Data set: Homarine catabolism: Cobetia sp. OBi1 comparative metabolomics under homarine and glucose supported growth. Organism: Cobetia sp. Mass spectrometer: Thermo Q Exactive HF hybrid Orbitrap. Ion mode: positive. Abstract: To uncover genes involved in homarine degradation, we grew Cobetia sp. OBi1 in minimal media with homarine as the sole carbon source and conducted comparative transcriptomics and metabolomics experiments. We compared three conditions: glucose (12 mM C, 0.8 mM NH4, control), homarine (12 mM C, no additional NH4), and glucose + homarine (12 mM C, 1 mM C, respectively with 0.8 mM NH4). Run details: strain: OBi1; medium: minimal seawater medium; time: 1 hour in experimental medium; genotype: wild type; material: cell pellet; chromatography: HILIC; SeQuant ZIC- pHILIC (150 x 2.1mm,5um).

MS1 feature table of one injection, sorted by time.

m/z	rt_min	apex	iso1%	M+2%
147.077	16.41	3.8e4	-	-
116.144	16.41	9.8e3	-	-
535.189	16.43	1.0e4	-	-
158.097	16.43	8.8e3	-	-
144.081	16.43	7.8e3	-	-
161.092	16.45	1.6e4	-	-
180.898	16.45	1.4e4	-	-
66.035	16.45	9.1e3	-	-
85.040	16.45	8.1e3	-	-
141.074	16.46	3.1e4	-	-
291.069	16.46	1.9e4	-	-
104.108	16.46	1.7e4	-	-
324.078	16.46	8.7e3	-	-
199.943	16.48	8.6e3	-	-
401.888	16.55	1.3e4	-	-
474.894	16.57	2.2e4	-	-
552.872	16.57	8.9e3	-	-
223.955	16.60	8.3e3	-	-
159.077	16.62	4.9e4	-	-
75.094	16.62	9.6e3	-	-
103.051	16.62	8.3e3	-	-
272.970	16.65	4.6e4	-	-
382.877	16.67	1.3e4	-	-
416.862	16.67	9.9e3	-	-
456.883	16.67	8.9e3	-	-
234.077	16.69	3.9e4	-	-
469.939	16.69	1.5e4	-	-
180.904	16.69	9.8e3	-	-
220.926	16.71	4.0e4	-	-
478.866	16.71	1.4e4	-	-
318.113	16.71	9.6e3	-	-
276.921	16.71	8.2e3	-	-
142.948	16.72	5.9e4	-	-
313.997	16.72	3.2e4	-	-
179.064	16.74	9.2e3	-	-
391.961	16.76	1.6e4	-	-
400.888	16.77	5.4e4	-	-
322.911	16.77	2.0e4	-	-
179.036	16.77	8.4e3	-	-
198.008	16.77	8.2e3	-	-
